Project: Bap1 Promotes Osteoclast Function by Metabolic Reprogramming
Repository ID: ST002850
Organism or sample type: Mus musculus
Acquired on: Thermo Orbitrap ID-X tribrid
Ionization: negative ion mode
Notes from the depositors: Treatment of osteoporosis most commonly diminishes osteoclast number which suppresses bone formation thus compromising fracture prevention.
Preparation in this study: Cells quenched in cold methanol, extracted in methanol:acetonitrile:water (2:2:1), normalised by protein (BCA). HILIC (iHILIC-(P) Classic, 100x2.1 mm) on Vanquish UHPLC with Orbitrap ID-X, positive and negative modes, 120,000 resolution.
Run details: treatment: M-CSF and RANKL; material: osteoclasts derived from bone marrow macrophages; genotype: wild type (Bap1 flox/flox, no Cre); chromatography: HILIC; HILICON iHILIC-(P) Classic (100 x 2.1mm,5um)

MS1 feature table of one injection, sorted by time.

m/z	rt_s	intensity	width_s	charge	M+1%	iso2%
563.174	354	1.1e4	10	-	-	-
93.046	354	5.3e3	16	-	-	-
457.279	354	4.4e3	12	-	-	-
137.035	354	4.3e3	68	-	-	-
97.028	354	2.9e3	17	-	-	-
299.096	354	2.3e3	10	-	-	-
91.023	354	1.9e3	10	-	-	-
665.291	356	2.5e4	7	1	25	-
665.282	356	2.2e4	7	-	-	-
408.184	356	1.9e4	7	-	-	-
131.059	356	1.7e4	12	-	-	-
563.182	356	1.5e4	9	-	-	-
392.202	356	1.3e4	9	-	-	-
277.115	356	1.1e4	7	-	-	-
633.089	356	6.8e3	12	-	-	-
307.074	356	6.8e3	14	-	-	-
660.255	356	6.8e3	7	-	-	-
694.252	356	6.7e3	7	-	-	-
664.121	356	6.5e3	9	-	-	-
141.021	356	6.4e3	22	-	-	-
89.037	356	5.9e3	12	-	-	-
796.348	356	4.8e3	9	-	-	-
775.342	356	4.6e3	7	-	-	-
459.257	356	4.3e3	12	-	-	-
341.149	356	4.2e3	7	-	-	-
166.039	356	3.8e3	9	-	-	-
359.205	356	2.9e3	12	-	-	-
305.018	356	2.8e3	10	-	-	-
118.030	356	2.4e3	17	-	-	-
143.046	356	1.9e3	12	-	-	-
156.001	356	1.4e3	19	-	-	-
181.027	357	2.3e4	9	-	-	-
78.959	357	2.2e4	10	-	-	-
226.049	357	2.2e4	10	-	-	-
130.065	357	2.1e4	12	-	-	-
644.271	357	1.7e4	7	-	-	-
302.101	357	1.7e4	9	-	-	-
316.039	357	1.6e4	9	-	-	-
404.150	357	1.5e4	10	1	31	-
173.496	357	1.5e4	14	-	-	-
241.072	357	1.3e4	10	-	-	-
239.082	357	1.0e4	9	-	-	-
428.109	357	8.0e3	9	-	-	-
167.011	357	7.8e3	9	-	-	-
323.028	357	6.8e3	10	-	-	-
518.235	357	6.6e3	7	-	-	-
292.072	357	6.4e3	7	-	-	-
231.062	357	6.1e3	9	-	-	-
411.166	357	5.5e3	9	-	-	-
633.080	357	5.0e3	10	-	-	-
110.072	357	3.5e3	12	-	-	-
133.051	357	2.5e3	28	-	-	-
136.051	357	2.4e3	7	-	-	-
115.076	357	2.1e3	63	-	-	-
185.118	357	1.9e3	39	-	-	-
123.902	359	3.0e4	22	-	-	-
299.101	359	2.7e4	9	-	-	-
98.025	359	2.1e4	7	-	-	-
283.114	359	8.4e3	9	-	-	-
152.044	359	8.1e3	12	-	-	-
125.001	359	7.6e3	9	-	-	-
151.018	359	7.2e3	7	-	-	-
261.073	359	7.1e3	9	-	-	-
274.105	359	7.0e3	9	-	-	-
261.064	359	4.9e3	7	-	-	-
213.017	359	4.8e3	7	-	-	-
228.064	359	4.3e3	9	-	-	-
86.025	359	4.3e3	74	-	-	-
132.868	359	3.8e3	14	-	-	-
243.062	359	3.8e3	7	-	-	-
155.046	359	3.6e3	33	-	-	-
110.036	359	3.4e3	24	-	-	-
129.030	359	3.1e3	24	-	-	-
274.178	359	2.7e3	7	-	-	-
132.020	359	1.9e3	23	-	-	-
90.010	361	7.9e3	29	-	-	-
558.325	361	6.9e3	10	-	-	-
331.199	361	3.5e3	9	-	-	-
98.025	362	1.9e4	12	-	-	-
247.094	362	1.8e4	12	-	-	-
245.087	362	5.6e3	10	-	-	-
203.067	362	2.9e3	7	-	-	-
308.161	362	2.5e3	9	-	-	-
175.038	362	1.8e3	12	-	-	-
389.133	364	2.3e4	7	-	-	-
132.034	364	7.7e3	11	-	-	-
793.176	364	7.1e3	9	-	-	-
568.306	364	6.9e3	11	-	-	-
176.045	364	4.3e3	9	-	-	-
156.030	364	2.2e3	9	-	-	-
154.012	366	2.1e4	11	-	-	-
115.003	366	1.5e4	9	-	-	-
114.019	366	1.2e4	18	-	-	-
131.035	366	1.2e4	12	-	-	-
73.568	366	9.4e3	12	-	-	-
568.313	366	9.3e3	9	-	-	-
74.025	366	8.7e3	14	-	-	-
793.163	366	7.1e3	7	-	-	-
541.054	366	5.9e3	9	1	38	-
167.997	366	4.1e3	11	-	-	-
409.233	366	4.0e3	11	-	-	-
771.126	366	2.5e3	7	-	-	-
196.073	366	2.2e3	13	-	-	-
795.143	368	3.4e4	9	1	27	-
795.132	368	3.4e4	7	-	-	-
132.033	368	2.0e4	12	-	-	-
287.050	368	1.8e4	9	-	-	-
113.035	368	1.4e4	21	-	-	-
132.034	368	1.3e4	9	-	-	-
808.175	368	1.3e4	11	-	-	-
272.054	368	1.1e4	11	-	-	-
145.065	368	7.7e3	11	-	-	-
133.027	368	7.3e3	9	-	-	-
273.038	368	6.0e3	11	-	-	-
409.211	368	4.8e3	9	-	-	-
73.567	368	3.8e3	12	-	-	-
224.023	368	3.7e3	9	-	-	-
343.124	368	3.3e3	5	-	-	-
132.035	368	3.3e3	11	-	-	-
73.679	368	3.3e3	7	-	-	-
146.028	368	2.9e3	18	-	-	-
712.132	368	2.9e3	11	-	-	-
712.141	368	2.8e3	11	-	-	-
175.025	368	2.7e3	13	-	-	-
185.154	368	1.6e3	18	-	-	-
279.027	368	1.5e3	7	-	-	-
73.679	368	1.4e3	7	-	-	-
167.044	370	1.2e4	13	-	-	-
808.162	370	1.2e4	7	1	26	-
300.081	370	5.4e3	11	-	-	-
146.059	370	4.7e3	11	-	-	-
160.061	370	4.3e3	13	-	-	-
625.337	370	2.7e3	9	-	-	-
101.072	370	2.3e3	9	-	-	-
229.044	370	2.1e3	11	-	-	-
169.986	370	1.7e3	11	-	-	-
313.113	370	1.7e3	9	-	-	-
138.056	370	1.3e3	11	-	-	-
87.020	370	1.2e3	14	-	-	-
154.027	371	2.2e4	7	-	-	-
73.568	371	5.5e3	7	-	-	-
625.345	371	3.0e3	9	-	-	-
401.129	371	2.0e3	11	-	-	-
684.076	371	1.4e3	7	-	-	-
304.115	373	2.4e4	9	1	14	-
83.025	373	1.9e4	13	-	-	-
91.030	373	1.7e4	16	-	-	-
474.144	373	1.3e4	14	1	19	-
474.148	373	1.3e4	5	1	20	-
156.946	373	5.0e3	32	-	-	-
384.115	373	2.9e3	7	-	-	-
287.173	373	1.9e3	7	-	-	-
153.067	373	1.7e3	20	-	-	-
539.281	375	3.3e4	13	1	28	8
166.029	375	2.1e4	11	-	-	-
365.135	375	1.4e4	11	1	23	-
540.284	375	1.1e4	11	1	17	-
215.067	375	2.8e3	7	-	-	-
269.138	375	2.1e3	9	-	-	-
144.057	375	1.4e3	27	-	-	-
94.993	375	1.4e3	20	-	-	-
112.051	377	3.2e4	9	-	-	-
123.902	377	3.0e4	34	-	-	-
78.959	377	2.1e4	7	-	-	-
102.056	377	2.0e4	13	-	-	-
121.041	377	1.9e4	38	1	6	-
250.039	377	1.0e4	11	-	-	-
403.194	377	3.8e3	11	-	-	-
304.044	377	3.4e3	7	-	-	-
391.147	377	2.6e3	7	-	-	-
186.041	377	2.3e3	7	-	-	-
305.995	377	2.2e3	9	-	-	-
232.925	377	1.8e3	34	-	-	-
144.045	377	1.7e3	39	-	-	-
349.083	377	1.5e3	11	-	-	-
259.119	377	1.5e3	30	-	-	-
95.980	379	1.8e4	20	-	-	-
306.050	379	1.8e4	9	-	-	-
111.020	379	1.4e4	13	-	-	-
227.202	379	8.9e3	39	1	19	-
217.083	379	8.6e3	14	-	-	-
233.078	379	8.1e3	13	-	-	-
358.210	379	3.9e3	11	-	-	-
95.962	379	3.8e3	11	-	-	-
239.140	379	3.1e3	20	-	-	-
235.954	379	2.9e3	16	-	-	-
166.014	379	2.9e3	11	-	-	-
150.056	379	2.6e3	22	-	-	-
177.040	379	2.4e3	20	-	-	-
135.971	379	2.2e3	27	-	-	-
514.273	379	1.8e3	14	-	-	-
168.050	379	1.7e3	22	-	-	-
138.987	379	1.6e3	22	-	-	-
163.025	380	3.5e4	9	1	6	3
182.059	380	3.2e4	13	-	-	-
130.087	380	2.4e4	21	-	-	-
89.024	380	2.1e4	18	-	-	-
116.072	380	1.5e4	27	-	-	-
506.097	380	1.5e4	7	1	11	-
100.986	380	1.4e4	20	-	-	-
